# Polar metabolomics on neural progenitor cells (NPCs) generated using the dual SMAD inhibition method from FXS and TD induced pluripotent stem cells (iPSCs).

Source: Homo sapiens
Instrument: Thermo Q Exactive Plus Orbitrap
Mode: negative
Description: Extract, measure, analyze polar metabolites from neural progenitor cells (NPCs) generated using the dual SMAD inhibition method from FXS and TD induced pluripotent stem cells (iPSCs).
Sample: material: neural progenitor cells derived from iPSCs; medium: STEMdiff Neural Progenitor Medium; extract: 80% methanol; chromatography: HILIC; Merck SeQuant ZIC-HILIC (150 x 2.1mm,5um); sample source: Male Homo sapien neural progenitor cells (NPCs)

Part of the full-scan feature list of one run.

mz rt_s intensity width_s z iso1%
208.934 739 1.4e5 26 - -
122.966 740 1.7e5 68 - -
117.019 741 4.2e5 11 - -
148.062 741 2.2e5 13 - -
188.093 741 2.1e5 16 - -
173.957 741 1.5e5 30 - -
151.069 741 1.3e5 13 - -
160.070 741 1.3e5 24 - -
217.084 741 1.3e5 13 - -
345.128 742 1.4e5 16 1 10
138.066 743 1.1e6 45 - -
153.066 743 9.9e5 19 - -
323.146 743 7.5e5 17 1 17
76.987 743 3.4e5 9 - -
182.056 743 2.8e5 36 - -
162.959 743 2.7e5 63 - -
129.029 743 2.6e5 36 - -
141.066 743 2.6e5 71 - -
156.040 743 2.1e5 37 - -
227.068 743 2.1e5 4 - -
167.056 743 2.0e5 39 - -
140.964 743 2.0e5 72 - -
72.992 743 1.8e5 23 - -
124.014 743 1.8e5 37 - -
106.043 743 1.7e5 6 - -
187.081 743 1.7e5 13 - -
85.003 743 1.6e5 22 - -
195.051 743 1.6e5 35 - -
207.052 743 1.5e5 22 - -
122.054 743 1.5e5 9 - -
82.048 743 1.4e5 9 - -
107.060 743 1.3e5 26 - -
84.044 743 1.3e5 19 - -
163.050 743 1.3e5 14 - -
112.003 743 1.3e5 23 - -
85.039 743 1.3e5 20 - -
197.082 743 1.3e5 23 - -
194.905 746 1.9e5 17 - -
92.024 747 1.0e6 7 - -
145.097 750 5.0e5 10 - -
137.023 751 1.5e5 4 - -
146.024 751 1.3e5 11 - -
362.018 752 1.5e5 12 - -
364.014 753 2.1e5 17 1 33
320.077 753 4.5e5 13 - -
146.045 754 4.7e5 10 - -
441.984 754 2.2e5 12 1 29
137.531 754 2.1e5 11 - -
380.029 755 2.7e5 12 - -
679.085 755 1.9e5 11 1 28
641.132 756 7.7e5 9 1 28
284.041 756 7.1e5 12 1 13
196.061 756 4.8e5 17 - -
128.526 756 4.4e5 11 - -
685.097 756 4.4e5 11 1 26
342.032 756 3.6e5 14 - -
328.048 756 3.4e5 11 1 16
423.040 756 3.1e5 11 - -
173.008 756 2.3e5 16 - -
501.017 756 2.0e5 14 - -
418.041 756 1.9e5 12 - -
80.016 756 1.9e5 14 - -
143.035 756 1.7e5 14 - -
579.991 756 1.6e5 14 - -
71.012 756 1.5e5 55 - -
649.118 756 1.5e5 8 - -
164.057 756 1.3e5 13 - -
424.036 756 1.1e6 13 1 16
502.014 756 8.4e5 14 - -
343.047 756 3.5e5 16 - -
440.008 756 2.4e5 14 - -
418.028 756 1.4e5 9 - -
86.023 757 1.0e6 6 - -
138.066 757 8.1e5 46 - -
107.036 757 2.5e5 10 - -
79.029 757 1.9e5 16 - -
219.088 757 1.8e5 14 - -
148.062 757 1.7e5 13 - -
109.003 757 1.5e5 13 - -
96.044 757 1.4e5 59 - -
164.071 757 1.4e5 151 - -
220.083 757 1.3e5 9 - -
123.038 757 1.2e5 6 - -
364.026 759 5.0e5 17 1 15
440.021 759 4.7e5 17 - -
419.988 759 3.7e5 13 - -
503.016 759 1.7e5 13 - -
461.990 760 1.8e5 17 1 25
483.986 760 1.5e5 9 - -
462.004 761 2.8e5 19 - -
358.018 761 2.6e5 16 - -
182.046 761 1.3e5 11 - -
386.008 762 1.5e5 13 - -
230.104 763 2.2e5 7 - -
226.073 763 2.0e5 7 - -
240.089 763 1.9e5 7 - -
267.100 763 1.4e5 6 - -
271.095 763 1.4e5 5 - -
246.099 763 1.3e5 14 - -
257.115 763 1.3e5 6 - -
